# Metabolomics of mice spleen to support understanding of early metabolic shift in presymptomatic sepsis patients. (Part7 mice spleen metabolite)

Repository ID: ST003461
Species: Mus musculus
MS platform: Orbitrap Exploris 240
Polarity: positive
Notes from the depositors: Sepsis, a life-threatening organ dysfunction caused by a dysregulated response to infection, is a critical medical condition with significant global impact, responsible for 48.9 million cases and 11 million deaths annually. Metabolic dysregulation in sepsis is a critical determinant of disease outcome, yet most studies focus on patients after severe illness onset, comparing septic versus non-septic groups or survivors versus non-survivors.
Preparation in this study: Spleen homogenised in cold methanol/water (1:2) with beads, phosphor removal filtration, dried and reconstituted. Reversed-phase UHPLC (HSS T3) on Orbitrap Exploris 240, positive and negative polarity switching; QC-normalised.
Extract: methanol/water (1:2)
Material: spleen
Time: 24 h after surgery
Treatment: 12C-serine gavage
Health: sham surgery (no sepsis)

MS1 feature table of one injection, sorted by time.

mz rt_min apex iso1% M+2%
193.097 2.37 1.0e5 - -
74.096 2.40 2.0e5 - -
89.964 2.41 6.9e5 - -
274.187 2.41 4.0e5 12 -
237.090 2.41 1.2e5 - -
289.187 2.44 4.8e5 14 -
462.825 2.44 1.3e5 - -
73.969 2.45 3.4e5 - -
85.028 2.45 2.6e5 7 -
303.177 2.45 1.6e5 - -
119.959 2.46 1.6e5 - -
257.247 2.46 1.1e5 - -
145.049 2.47 5.2e5 6 -
205.121 2.47 1.6e5 - -
90.055 2.48 2.4e5 - -
84.044 2.48 2.1e5 - -
74.096 2.48 2.1e5 10 -
183.074 2.48 1.7e5 - -
227.103 2.53 1.3e5 15 -
244.129 2.53 1.2e5 - -
226.119 2.53 1.1e5 - -
89.964 2.55 6.6e5 - -
276.167 2.55 5.0e5 9 -
84.044 2.55 2.0e5 - -
120.065 2.58 1.0e6 5 -
173.092 2.59 6.6e5 8 -
213.085 2.59 2.3e5 - -
200.103 2.60 7.1e5 9 -
218.113 2.62 9.2e5 9 1
201.087 2.62 6.3e5 8 -
84.044 2.63 4.0e5 6 -
118.086 2.64 8.9e5 - -
370.172 2.66 1.2e5 20 -
306.159 2.67 6.6e5 9 4
89.964 2.68 7.6e5 - -
275.135 2.71 1.1e5 - -
89.964 2.79 7.4e5 - -
248.124 2.87 7.2e5 10 -
230.113 2.88 1.1e5 - -
231.097 2.88 1.1e5 - -
263.889 2.93 2.6e5 - -
324.167 2.93 1.6e5 16 -
310.176 2.95 1.9e5 17 -
215.648 2.96 1.9e5 15 -
262.140 3.01 4.7e5 11 -
262.176 3.01 4.3e5 14 -
166.086 3.01 1.4e5 - -
187.108 3.01 1.2e5 12 -
319.140 3.03 1.1e5 17 -
247.129 3.05 9.2e5 12 -
72.081 3.08 3.6e5 5 -
204.087 3.11 1.8e5 7 -
349.208 3.12 6.2e5 15 2
173.092 3.13 1.1e5 - -
282.883 3.17 1.3e5 - -
212.113 3.17 1.3e5 - -
484.828 3.18 1.1e5 - -
118.086 3.19 9.1e5 - -
275.135 3.19 1.5e5 11 -
79.956 3.19 1.2e5 - -
290.171 3.24 2.8e5 14 -
221.113 3.29 3.2e5 - -
203.103 3.29 1.6e5 7 -
191.103 3.30 8.1e5 8 -
113.054 3.32 2.3e5 - -
330.693 3.33 1.2e5 44 -
278.117 3.34 2.3e5 11 -
266.075 3.35 3.3e5 10 -
251.106 3.36 1.9e5 - -
89.964 3.44 8.1e5 - -
113.060 3.45 1.4e5 - -
89.964 3.48 7.1e5 - -
246.145 3.49 3.1e5 10 -
304.162 3.50 5.4e5 10 -
201.087 3.53 2.0e5 11 -
205.118 3.54 2.5e5 12 -
152.057 3.54 1.6e5 - -
175.108 3.55 1.2e6 8 1
72.081 3.55 3.5e5 5 -
107.070 3.57 1.1e5 - -
221.113 3.60 8.3e5 - -
203.103 3.60 1.4e5 - -
89.964 3.62 7.5e5 - -
264.873 3.68 3.1e5 - -
136.062 3.68 1.7e5 - -
248.124 3.69 1.2e5 - -
118.086 3.75 8.9e5 - -
186.058 3.75 1.2e5 7 -
246.145 3.78 6.8e5 9 -
86.096 3.79 8.2e5 - -
69.070 3.83 1.3e5 - -
232.027 3.84 2.1e5 - -
116.107 3.85 4.1e5 6 -
89.964 3.94 7.8e5 3 -
176.972 3.97 2.2e5 - -
118.086 3.98 1.1e6 - -
80.049 3.99 5.5e5 - -
242.089 4.01 1.2e5 - -
189.123 4.03 5.8e5 9 -
191.103 4.04 7.0e5 9 -
141.158 4.04 3.5e5 - -
95.153 4.04 1.9e5 - -
104.071 4.04 1.3e5 - -
118.086 4.05 1.1e6 - -
80.049 4.07 5.3e5 - -
260.172 4.08 6.2e5 11 -
273.101 4.08 1.1e5 - -
168.066 4.10 1.8e5 9 -
69.045 4.12 4.4e5 - -
150.055 4.12 1.8e5 9 -
219.097 4.13 1.2e5 - -
162.956 4.15 2.5e5 - -
73.969 4.17 3.5e5 - -
161.092 4.17 1.4e5 - -
232.027 4.19 8.0e5 7 11
447.202 4.19 4.5e5 41 8
345.224 4.19 2.9e5 15 -
317.116 4.19 2.4e5 - -
578.297 4.19 1.8e5 31 -
363.121 4.19 1.5e5 - -
502.130 4.19 1.5e5 50 -
763.311 4.19 1.4e5 60 -
362.113 4.19 1.4e5 - -
277.024 4.19 1.3e5 - -
221.095 4.21 1.8e5 17 -
237.090 4.22 1.7e5 - -
347.204 4.22 1.5e5 - -
423.233 4.23 4.2e5 35 -
143.081 4.23 3.0e5 - -
148.977 4.23 1.9e5 - -
69.045 4.24 4.4e5 - -
74.096 4.24 3.9e5 - -
132.958 4.24 2.9e5 - -
119.959 4.24 1.5e5 - -
254.111 4.24 1.5e5 - -
219.134 4.25 5.5e5 10 -
215.994 4.25 1.3e5 - -
254.139 4.25 1.1e5 - -
90.055 4.27 3.5e5 - -
484.324 4.27 1.8e5 88 -
118.966 4.27 1.7e5 - -
295.066 4.28 7.0e5 - -
138.043 4.28 5.7e5 6 -
175.002 4.28 3.0e5 - -
411.898 4.28 3.0e5 - -
236.971 4.28 1.6e5 - -
132.066 4.28 1.4e5 - -
335.006 4.29 5.9e5 10 43
295.187 4.29 4.7e5 - -
357.893 4.29 2.8e5 - -
225.126 4.29 1.0e5 - -
215.103 4.30 1.5e5 - -
400.579 4.31 5.8e5 55 -
219.098 4.31 3.1e5 - -
441.626 4.31 2.3e5 79 -
117.959 4.32 1.3e6 - -
395.907 4.32 3.2e5 - -
215.994 4.32 1.4e5 - -
409.677 4.32 1.2e5 - -
193.064 4.32 1.1e5 - -
641.414 4.33 2.3e5 85 -
481.312 4.33 1.4e5 57 -
481.563 4.33 1.4e5 - -
413.269 4.33 1.1e5 - -
310.151 4.35 2.6e5 - -
631.410 4.35 2.1e5 120 -
84.044 4.35 1.8e5 - -
474.060 4.35 1.7e5 - -
550.689 4.35 1.5e5 95 -
473.810 4.35 1.4e5 - -
167.091 4.36 6.4e5 8 -
189.073 4.36 4.9e5 - -
417.209 4.36 2.2e5 - -
319.140 4.36 1.8e5 - -
345.250 4.36 1.7e5 - -
152.107 4.37 5.0e5 10 -
146.118 4.37 4.2e5 8 -
397.256 4.37 3.7e5 21 -
199.132 4.37 2.3e5 - -
190.618 4.37 2.0e5 - -
251.166 4.37 1.4e5 - -
226.082 4.38 1.6e5 - -
495.720 4.38 1.4e5 - -
629.798 4.38 1.3e5 - -
787.245 4.38 1.0e5 - -
264.101 4.39 1.2e6 11 4
250.080 4.39 7.2e5 9 -
288.167 4.39 3.3e5 - -
246.145 4.39 2.9e5 - -
619.147 4.39 2.0e5 61 -
495.518 4.39 2.0e5 - -
317.218 4.39 2.0e5 - -
618.896 4.39 1.9e5 78 -
266.054 4.39 1.7e5 - -
247.075 4.39 1.6e5 - -
222.656 4.39 1.6e5 - -
445.720 4.39 1.5e5 - -
113.048 4.39 1.4e5 - -
495.318 4.39 1.4e5 - -
86.096 4.40 6.1e5 - -
269.113 4.40 3.1e5 - -
282.006 4.40 2.9e5 - -
274.187 4.40 2.9e5 - -
347.229 4.40 2.6e5 - -
403.230 4.40 2.1e5 - -
201.123 4.40 1.4e5 - -
292.651 4.41 1.1e6 28 -
136.076 4.41 1.0e6 9 -
217.118 4.41 5.2e5 10 6
123.044 4.41 3.1e5 - -
508.325 4.41 2.8e5 - -
147.044 4.41 2.7e5 - -
302.219 4.41 2.1e5 - -
119.049 4.41 1.6e5 - -
204.063 4.41 1.3e5 - -
289.151 4.43 1.3e6 12 -
315.194 4.43 1.1e6 44 -
205.118 4.43 9.9e5 9 -
187.108 4.43 6.5e5 - -
383.204 4.43 4.8e5 - -
272.124 4.43 3.4e5 - -
271.140 4.43 2.6e5 - -
279.677 4.43 2.0e5 - -
227.101 4.43 1.7e5 - -
207.080 4.44 1.0e6 - -
258.181 4.44 3.6e5 15 -
491.905 4.44 3.5e5 - -
587.123 4.44 3.0e5 - -
134.081 4.44 2.4e5 - -
586.872 4.44 2.2e5 105 -
469.900 4.44 2.0e5 - -
470.100 4.44 1.9e5 - -
388.231 4.44 1.3e5 - -
629.791 4.44 1.2e5 - -
629.995 4.44 1.1e5 - -
118.086 4.45 1.0e6 - -
328.169 4.45 8.9e5 30 -
710.394 4.45 6.3e5 83 -
310.522 4.45 5.9e5 52 -
104.053 4.45 4.0e5 - -
158.154 4.45 3.7e5 - -
331.209 4.45 3.3e5 - -
219.098 4.45 3.2e5 - -
233.113 4.45 3.0e5 - -
465.280 4.45 1.6e5 - -
290.182 4.46 1.0e6 13 -
345.225 4.46 5.9e5 - -
430.241 4.46 2.4e5 - -
614.395 4.46 1.5e5 - -
276.119 4.46 1.5e5 - -
204.087 4.47 4.6e5 - -
404.250 4.47 3.6e5 19 -
236.113 4.47 2.7e5 - -
614.252 4.47 1.9e5 - -
186.076 4.47 1.8e5 - -
614.109 4.47 1.6e5 - -
637.038 4.47 1.5e5 - -
258.108 4.47 1.2e5 - -
466.277 4.48 5.8e5 26 -
675.223 4.48 1.3e5 - -
675.625 4.48 1.1e5 - -
637.163 4.48 1.0e5 - -
307.083 4.50 6.6e5 - -
274.187 4.50 4.8e5 - -
613.159 4.50 2.7e5 - -
260.197 4.50 1.6e5 - -
675.424 4.50 1.1e5 - -
282.120 4.51 9.3e5 - -
279.101 4.51 5.2e5 - -
213.123 4.51 4.8e5 13 -
355.544 4.52 4.0e5 44 -
458.236 4.52 3.7e5 21 -
249.108 4.52 3.7e5 - -
478.604 4.52 3.4e5 80 -
213.134 4.52 2.0e5 - -
599.232 4.52 1.6e5 - -
289.151 4.52 1.5e5 - -
649.083 4.53 2.9e5 - -
648.917 4.53 1.7e5 96 -
707.999 4.53 1.7e5 - -
649.419 4.53 1.5e5 - -
375.224 4.53 1.2e5 - -
708.182 4.53 1.2e5 - -
431.261 4.54 7.0e5 - -
288.155 4.54 3.3e5 - -
649.168 4.54 2.3e5 - -
649.001 4.54 2.2e5 - -
707.909 4.54 1.6e5 - -
708.091 4.54 1.5e5 - -
599.387 4.54 1.3e5 - -
649.335 4.54 1.2e5 - -
599.154 4.54 1.1e5 - -
187.108 4.55 1.0e6 - -
247.129 4.55 5.3e5 15 -
208.653 4.55 2.5e5 - -
244.129 4.55 2.4e5 - -
245.113 4.55 2.0e5 - -
659.840 4.55 1.8e5 - -
659.756 4.55 1.7e5 - -
175.023 4.55 1.6e5 - -
659.673 4.55 1.6e5 60 -
719.551 4.55 1.3e5 - -
719.732 4.55 1.1e5 - -
468.600 4.57 4.7e5 76 -
290.135 4.57 3.9e5 - -
272.124 4.57 2.2e5 - -
562.849 4.57 1.5e5 - -
638.410 4.57 1.4e5 - -
310.140 4.58 6.9e5 - -
346.172 4.58 3.0e5 - -
620.126 4.58 2.0e5 - -
675.417 4.58 1.8e5 - -
675.216 4.58 1.7e5 - -
619.624 4.58 1.3e5 - -
684.802 4.58 1.1e5 - -
197.090 4.59 6.6e5 - -
283.129 4.59 5.4e5 - -
407.686 4.59 5.1e5 - -
229.118 4.59 4.9e5 - -
297.108 4.59 4.3e5 - -
143.082 4.59 4.0e5 - -
272.462 4.59 2.3e5 - -
619.876 4.59 2.3e5 - -
115.087 4.59 1.9e5 - -
249.108 4.59 1.9e5 - -
338.075 4.59 1.8e5 - -
119.959 4.59 1.7e5 - -
412.191 4.59 1.5e5 - -
461.272 4.59 1.4e5 - -
684.620 4.59 1.0e5 - -
217.118 4.60 8.9e5 - -
388.256 4.60 1.6e5 - -
666.690 4.60 1.6e5 - -
648.632 4.60 1.4e5 - -
540.986 4.61 1.9e5 101 -
222.656 4.61 1.9e5 - -
666.440 4.61 1.6e5 - -
533.553 4.61 1.1e5 - -
221.095 4.62 9.7e5 9 -
277.103 4.62 4.6e5 - -
90.055 4.62 4.4e5 - -
219.098 4.62 2.3e5 - -
150.058 4.62 1.9e5 - -
286.685 4.62 1.6e5 - -
130.050 4.62 1.5e5 - -
232.129 4.63 9.9e5 - -
214.119 4.63 7.8e5 - -
215.103 4.63 7.1e5 - -
286.187 4.63 1.2e5 - -
102.128 4.63 1.2e5 - -
278.117 4.64 6.5e5 - -
629.996 4.64 2.3e5 - -
630.397 4.64 2.1e5 - -
332.076 4.64 1.8e5 - -
373.256 4.64 1.6e5 - -
564.665 4.64 1.1e5 - -
235.129 4.66 4.4e5 - -
630.196 4.66 2.4e5 - -
629.795 4.66 1.4e5 - -
375.235 4.66 1.4e5 - -
204.087 4.66 1.4e5 - -
644.404 4.66 1.2e5 - -
86.060 4.66 1.2e5 - -
506.955 4.67 4.2e5 74 -
667.208 4.67 1.7e5 - -
210.112 4.67 1.6e5 - -
303.166 4.68 2.0e5 - -
697.956 4.68 1.7e5 69 -
96.044 4.68 1.5e5 - -
697.790 4.68 1.4e5 111 -
667.409 4.68 1.3e5 - -
598.392 4.68 1.2e5 - -
837.345 4.68 1.2e5 - -
512.274 4.69 1.0e6 94 -
299.658 4.69 8.7e5 - -
222.656 4.69 2.1e5 - -
406.220 4.69 2.0e5 - -
592.973 4.69 1.9e5 - -
604.377 4.69 1.6e5 - -
322.080 4.70 1.0e6 - -
335.177 4.70 4.7e5 - -
740.964 4.70 2.3e5 - -
265.085 4.70 2.3e5 - -
265.686 4.70 1.9e5 - -
593.173 4.70 1.4e5 - -
593.375 4.70 1.3e5 - -
741.214 4.70 1.2e5 - -
755.470 4.70 1.1e5 - -
149.961 4.70 1.1e5 - -
185.165 4.70 1.0e5 - -
124.052 4.71 2.3e5 - -
245.113 4.71 2.2e5 - -
263.124 4.71 1.6e5 - -
579.854 4.72 4.5e5 67 -
795.447 4.72 4.2e5 105 -
706.466 4.72 4.0e5 - -
706.265 4.72 3.7e5 - -
696.024 4.72 3.7e5 - -
696.225 4.72 3.3e5 - -
642.060 4.72 3.2e5 - -
